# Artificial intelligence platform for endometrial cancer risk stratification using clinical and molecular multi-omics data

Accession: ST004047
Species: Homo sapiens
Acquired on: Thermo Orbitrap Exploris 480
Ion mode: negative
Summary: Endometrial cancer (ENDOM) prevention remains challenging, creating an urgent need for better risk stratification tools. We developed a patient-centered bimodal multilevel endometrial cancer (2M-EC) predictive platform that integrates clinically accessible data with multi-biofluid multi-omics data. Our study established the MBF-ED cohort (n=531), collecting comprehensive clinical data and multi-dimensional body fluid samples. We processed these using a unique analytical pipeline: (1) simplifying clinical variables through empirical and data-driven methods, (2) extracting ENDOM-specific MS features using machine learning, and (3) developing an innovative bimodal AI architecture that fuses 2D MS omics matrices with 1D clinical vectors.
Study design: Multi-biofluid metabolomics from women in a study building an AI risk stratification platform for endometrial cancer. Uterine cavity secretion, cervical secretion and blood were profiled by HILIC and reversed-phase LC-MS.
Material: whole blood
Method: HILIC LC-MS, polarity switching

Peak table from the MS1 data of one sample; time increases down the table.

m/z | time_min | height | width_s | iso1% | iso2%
790.557 | 2.23 | 5.7e5 | 4 | - | -
556.331 | 2.23 | 5.7e5 | 13 | - | -
506.289 | 2.23 | 5.3e5 | 32 | - | -
174.056 | 2.24 | 1.5e6 | 13 | - | -
71.050 | 2.24 | 9.3e5 | 8 | - | -
483.272 | 2.24 | 5.8e5 | 11 | - | -
595.435 | 2.24 | 4.7e5 | 10 | - | -
205.070 | 2.25 | 6.9e5 | 34 | - | -
345.094 | 2.25 | 5.4e5 | 4 | - | -
788.544 | 2.25 | 5.3e5 | 6 | - | -
500.295 | 2.25 | 4.6e5 | 5 | - | -
144.967 | 2.26 | 9.5e5 | 4 | - | -
287.612 | 2.26 | 7.1e5 | 11 | - | -
179.997 | 2.26 | 7.1e5 | 34 | - | -
738.508 | 2.26 | 5.7e5 | 29 | - | -
469.364 | 2.27 | 1.5e6 | 9 | 41 | -
144.045 | 2.27 | 6.7e5 | 22 | - | -
427.179 | 2.27 | 4.5e5 | 32 | - | -
204.067 | 2.28 | 5.4e6 | 28 | - | -
541.388 | 2.28 | 5.8e5 | 7 | - | -
198.017 | 2.28 | 5.4e5 | 25 | - | -
740.523 | 2.29 | 2.2e6 | 19 | 53 | -
790.514 | 2.29 | 2.0e6 | 6 | 54 | -
82.505 | 2.29 | 1.1e6 | 17 | - | -
867.467 | 2.29 | 6.1e5 | 8 | - | -
196.843 | 2.29 | 5.5e5 | 8 | - | -
447.383 | 2.29 | 5.3e5 | 21 | - | -
88.060 | 2.31 | 1.3e6 | 9 | - | -
728.523 | 2.31 | 5.5e5 | 12 | 70 | -
82.617 | 2.31 | 4.8e5 | 19 | - | -
257.078 | 2.32 | 3.3e6 | 11 | 14 | -
421.333 | 2.32 | 3.1e6 | 15 | - | -
716.523 | 2.32 | 1.8e6 | 9 | 46 | 20
294.058 | 2.32 | 1.2e6 | 8 | - | -
868.462 | 2.32 | 1.0e6 | 8 | - | -
450.367 | 2.32 | 1.0e6 | 10 | - | -
778.515 | 2.32 | 8.4e5 | 7 | 49 | 51
552.471 | 2.32 | 7.1e5 | 13 | - | -
621.509 | 2.32 | 6.3e5 | 28 | - | -
432.320 | 2.32 | 6.2e5 | 17 | - | -
88.171 | 2.32 | 6.1e5 | 8 | - | -
405.374 | 2.32 | 4.5e5 | 14 | - | -
295.051 | 2.33 | 3.1e6 | 9 | 14 | -
764.497 | 2.33 | 2.8e6 | 7 | 45 | 45
714.507 | 2.33 | 2.4e6 | 8 | 49 | -
850.490 | 2.33 | 1.6e6 | 8 | 54 | 77
496.409 | 2.33 | 1.1e6 | 29 | - | -
390.273 | 2.33 | 9.6e5 | 11 | - | -
415.285 | 2.33 | 7.7e5 | 15 | - | -
477.395 | 2.33 | 4.7e5 | 6 | - | -
216.018 | 2.33 | 4.4e5 | 9 | - | -
605.406 | 2.34 | 2.2e6 | 22 | 46 | -
579.499 | 2.34 | 2.2e6 | 12 | 38 | -
315.254 | 2.34 | 1.1e6 | 15 | - | -
499.380 | 2.34 | 1.1e6 | 11 | - | -
866.463 | 2.34 | 1.0e6 | 9 | - | -
450.331 | 2.34 | 6.4e5 | 10 | - | -
537.251 | 2.34 | 6.3e5 | 13 | - | -
375.327 | 2.34 | 5.8e5 | 8 | - | -
395.317 | 2.34 | 5.4e5 | 7 | - | -
587.432 | 2.35 | 1.1e6 | 13 | - | -
768.513 | 2.35 | 8.0e5 | 8 | 67 | -
185.022 | 2.35 | 5.2e5 | 12 | - | -
134.047 | 2.35 | 5.1e5 | 13 | - | -
400.330 | 2.35 | 5.0e5 | 7 | - | -
443.317 | 2.36 | 6.2e6 | 20 | 31 | -
545.421 | 2.36 | 5.5e6 | 25 | 42 | -
547.437 | 2.36 | 4.6e6 | 26 | 33 | -
419.317 | 2.36 | 4.4e6 | 23 | 30 | -
417.301 | 2.36 | 3.5e6 | 15 | 32 | -
122.976 | 2.36 | 3.2e6 | 13 | - | -
475.380 | 2.36 | 2.3e6 | 11 | 41 | -
431.317 | 2.36 | 2.2e6 | 12 | - | -
501.395 | 2.36 | 1.8e6 | 13 | 50 | -
471.348 | 2.36 | 1.6e6 | 15 | 32 | -
569.478 | 2.36 | 1.1e6 | 15 | 50 | -
403.358 | 2.36 | 1.1e6 | 25 | - | -
422.336 | 2.36 | 1.1e6 | 11 | - | -
479.373 | 2.36 | 7.8e5 | 33 | - | -
553.483 | 2.36 | 6.8e5 | 13 | - | -
481.310 | 2.36 | 6.5e5 | 17 | - | -
532.372 | 2.36 | 6.4e5 | 12 | - | -
451.379 | 2.36 | 5.7e5 | 17 | - | -
550.383 | 2.36 | 5.5e5 | 13 | - | -
426.331 | 2.36 | 5.4e5 | 17 | - | -
391.144 | 2.36 | 5.3e5 | 22 | - | -
623.525 | 2.36 | 4.8e5 | 13 | - | -
562.419 | 2.36 | 4.5e5 | 17 | - | -
459.348 | 2.36 | 4.4e5 | 15 | - | -
521.421 | 2.37 | 8.0e6 | 31 | 36 | -
437.327 | 2.37 | 7.3e6 | 34 | 28 | -
473.364 | 2.37 | 6.8e6 | 13 | 34 | -
577.484 | 2.37 | 5.8e6 | 21 | 39 | -
589.447 | 2.37 | 5.3e6 | 32 | 44 | -
565.447 | 2.37 | 4.8e6 | 34 | 43 | -
495.406 | 2.37 | 3.1e6 | 32 | - | -
232.028 | 2.37 | 2.5e6 | 16 | 15 | -
549.452 | 2.37 | 2.3e6 | 30 | - | -
597.501 | 2.37 | 2.2e6 | 28 | - | -
453.359 | 2.37 | 1.9e6 | 36 | 33 | -
